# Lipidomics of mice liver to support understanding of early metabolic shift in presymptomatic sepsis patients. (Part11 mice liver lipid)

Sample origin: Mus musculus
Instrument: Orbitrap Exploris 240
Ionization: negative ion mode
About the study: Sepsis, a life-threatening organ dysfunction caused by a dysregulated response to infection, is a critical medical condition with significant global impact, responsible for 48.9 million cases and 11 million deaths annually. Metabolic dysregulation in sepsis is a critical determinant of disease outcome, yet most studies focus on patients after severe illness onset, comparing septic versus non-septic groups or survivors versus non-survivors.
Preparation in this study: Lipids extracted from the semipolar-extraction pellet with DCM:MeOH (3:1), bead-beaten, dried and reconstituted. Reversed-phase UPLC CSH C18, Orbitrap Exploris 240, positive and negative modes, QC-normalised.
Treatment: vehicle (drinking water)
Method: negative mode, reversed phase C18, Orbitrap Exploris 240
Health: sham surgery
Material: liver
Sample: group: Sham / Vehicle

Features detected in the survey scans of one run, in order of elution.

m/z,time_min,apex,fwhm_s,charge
803.104,8.94,1.5e5,8,1
1131.134,8.95,2.7e5,9,-
1199.121,8.95,2.0e5,11,1
346.018,8.96,4.6e5,38,-
855.594,8.98,6.0e5,12,-
931.558,8.98,2.0e5,9,1
996.084,8.99,4.4e5,10,1
249.978,8.99,4.2e5,3,-
775.596,8.99,4.1e5,10,1
239.949,8.99,2.6e5,4,-
215.868,8.99,2.6e5,3,-
235.926,8.99,2.6e5,4,-
225.897,8.99,2.0e5,3,-
1066.511,8.99,1.6e5,10,1
938.550,8.99,1.6e5,10,1
229.921,8.99,1.5e5,4,-
1008.549,9.00,9.5e5,10,1
1014.566,9.00,4.7e5,11,1
895.582,9.00,2.4e5,10,1
962.553,9.00,1.9e5,9,1
203.087,9.00,1.8e5,12,-
998.525,9.00,1.6e5,10,1
202.079,9.01,8.2e5,12,1
868.562,9.01,5.8e5,10,1
1076.537,9.01,5.6e5,10,1
655.068,9.01,3.5e5,8,1
930.554,9.01,3.3e5,10,-
863.162,9.01,3.2e5,8,1
1144.526,9.01,2.4e5,10,-
507.121,9.01,2.3e5,9,1
595.099,9.01,1.9e5,8,1
966.190,9.01,1.8e5,11,1
935.113,9.01,1.7e5,8,-
1206.495,9.01,1.5e5,10,-
945.183,9.02,1.4e6,10,1
943.184,9.02,1.3e6,10,1
970.203,9.02,6.9e5,10,-
889.197,9.02,5.5e5,8,1
972.202,9.02,4.7e5,10,-
935.203,9.02,2.9e5,9,1
936.550,9.02,2.8e5,10,1
934.205,9.02,2.8e5,8,-
745.117,9.02,2.6e5,9,-
667.141,9.02,2.5e5,10,-
746.117,9.02,2.2e5,6,-
747.117,9.02,2.1e5,7,1
992.571,9.02,1.7e5,9,1
1006.123,9.03,1.1e6,8,1
977.171,9.03,8.1e5,11,1
461.116,9.03,4.3e5,9,1
933.204,9.03,2.9e5,9,-
999.088,9.03,2.7e5,10,1
981.114,9.03,2.3e5,9,-
1072.168,9.04,3.7e5,12,1
1138.508,9.04,1.8e5,10,1
668.142,9.04,1.8e5,9,1
983.115,9.04,1.8e5,9,1
820.511,9.04,1.8e5,9,1
971.204,9.05,5.9e5,10,-
973.202,9.05,2.7e5,12,1
657.067,9.05,1.8e5,8,1
981.172,9.05,1.7e5,10,-
803.126,9.05,1.7e5,9,1
936.112,9.05,1.5e5,10,1
790.539,9.06,3.5e5,11,1
982.115,9.06,1.8e5,9,-
953.122,9.07,8.7e5,10,1
1071.168,9.07,3.3e5,13,-
766.539,9.08,1.4e6,11,1
801.127,9.08,2.9e5,9,1
748.528,9.09,9.5e5,15,1
904.607,9.11,5.2e5,11,1
908.517,9.12,3.4e5,10,1
976.505,9.12,2.5e5,11,1
914.535,9.12,1.9e5,10,-
834.526,9.12,1.5e5,10,-
846.547,9.13,7.0e5,11,1
207.837,9.14,2.7e5,14,-
205.840,9.22,2.4e5,13,-
1037.120,9.23,2.3e5,9,1
341.049,9.25,4.4e5,69,-
254.957,9.28,1.6e5,66,-
299.002,9.29,7.0e5,46,1
271.007,9.30,1.8e5,38,-
256.955,9.32,1.4e6,73,-
854.591,9.32,5.3e5,11,1
204.974,9.33,2.3e5,42,-
228.960,9.33,2.2e5,71,-
493.242,9.34,9.9e5,44,1
1071.512,9.35,2.1e5,19,-
930.521,9.35,2.0e5,17,-
1200.121,9.35,1.6e5,13,-
822.569,9.36,2.2e5,16,-
952.234,9.37,2.9e5,13,-
857.541,9.38,3.7e5,14,-
1064.491,9.38,3.5e5,16,-
863.536,9.38,2.3e5,17,-
957.531,9.38,1.7e5,18,-
874.569,9.39,6.1e5,14,1
877.214,9.39,4.6e5,9,1
804.497,9.39,2.6e5,11,1
1201.120,9.39,2.1e5,10,1
607.328,9.39,2.0e5,69,-
952.508,9.39,1.9e5,14,1
1018.494,9.39,1.8e5,16,-
1199.121,9.39,1.7e5,10,-
1014.090,9.39,1.5e5,8,-
807.584,9.40,1.4e6,12,-
925.514,9.40,1.7e5,15,-
1010.555,9.40,1.5e5,5,-
997.078,9.41,2.7e5,9,-
995.078,9.41,2.5e5,10,-
1065.495,9.41,1.8e5,17,-
794.547,9.42,1.4e6,14,1
935.536,9.42,1.2e6,14,-
821.565,9.42,5.1e5,16,-
941.553,9.42,4.5e5,16,-
918.555,9.42,3.8e5,14,1
1101.251,9.42,1.8e5,10,-
954.505,9.42,1.6e5,13,-
864.533,9.43,2.1e5,16,-
1019.504,9.43,1.4e5,16,1
202.079,9.45,1.4e6,26,1
856.538,9.45,7.0e5,14,-
966.551,9.45,2.4e5,15,-
890.251,9.45,2.3e5,10,-
203.074,9.45,1.8e5,12,-
940.549,9.46,9.8e5,16,-
1003.524,9.46,5.3e5,16,1
888.537,9.46,4.5e5,14,1
1070.508,9.46,3.9e5,18,-
936.539,9.46,3.6e5,14,-
203.087,9.46,3.4e5,16,-
657.067,9.46,2.9e5,10,1
808.587,9.46,2.9e5,10,-
1009.548,9.46,2.5e5,16,-
956.523,9.46,2.4e5,16,-
995.502,9.46,1.8e5,12,-
744.555,9.46,1.6e5,10,-
1086.483,9.46,1.6e5,17,-
745.557,9.46,1.5e5,5,-
862.534,9.47,4.8e5,16,-
656.068,9.47,3.5e5,10,-
746.117,9.47,3.3e5,10,-
842.590,9.47,3.0e5,10,-
889.251,9.47,2.2e5,10,-
1005.220,9.47,2.1e5,8,1
667.140,9.47,2.0e5,12,1
942.557,9.47,1.8e5,12,-
940.490,9.47,1.7e5,16,1
773.113,9.47,1.6e5,10,-
774.114,9.47,1.4e5,9,1
728.523,9.48,2.9e5,10,1
747.116,9.48,2.7e5,9,1
1008.474,9.48,1.5e5,16,1
889.197,9.49,1.0e6,10,1
924.149,9.49,5.3e5,12,1
924.510,9.49,3.5e5,16,-
1002.520,9.50,1.1e6,17,-
933.215,9.50,6.9e5,10,1
655.068,9.50,5.4e5,10,-
745.116,9.50,4.2e5,10,-
878.143,9.50,3.1e5,14,-
975.264,9.50,2.5e5,8,1
1132.480,9.50,2.4e5,18,-
843.593,9.50,1.5e5,12,-
389.076,9.50,1.5e5,12,-
863.163,9.51,7.6e5,10,1
1011.195,9.51,3.2e5,11,1
1138.497,9.51,1.8e5,9,1
913.204,9.51,1.7e5,11,1
982.134,9.52,1.4e6,5,1
1006.124,9.52,1.4e6,5,1
921.150,9.52,1.3e6,12,1
980.131,9.52,1.2e6,6,1
990.166,9.52,9.7e5,8,1
970.109,9.52,9.3e5,5,1
996.092,9.52,5.2e5,6,1
866.162,9.52,2.9e5,9,-
992.495,9.52,2.3e5,17,-
963.121,9.52,2.2e5,8,1
996.186,9.52,2.0e5,3,-
1004.219,9.52,1.9e5,7,-
1063.489,9.52,1.8e5,7,-
1080.143,9.52,1.8e5,7,1
962.081,9.52,1.5e5,5,-
977.171,9.53,1.1e6,9,1
875.145,9.53,8.2e5,12,1
970.203,9.53,6.4e5,8,1
892.188,9.53,5.0e5,15,-
936.211,9.53,4.0e5,10,1
849.111,9.53,2.2e5,9,1
1039.118,9.53,2.2e5,10,-
926.148,9.53,1.6e5,8,1
1060.483,9.53,1.5e5,19,-
1017.202,9.54,2.0e5,8,1
879.143,9.54,1.7e5,10,-
750.544,9.54,1.6e5,12,1
913.581,9.55,1.6e5,8,1
1095.219,9.56,4.2e5,8,1
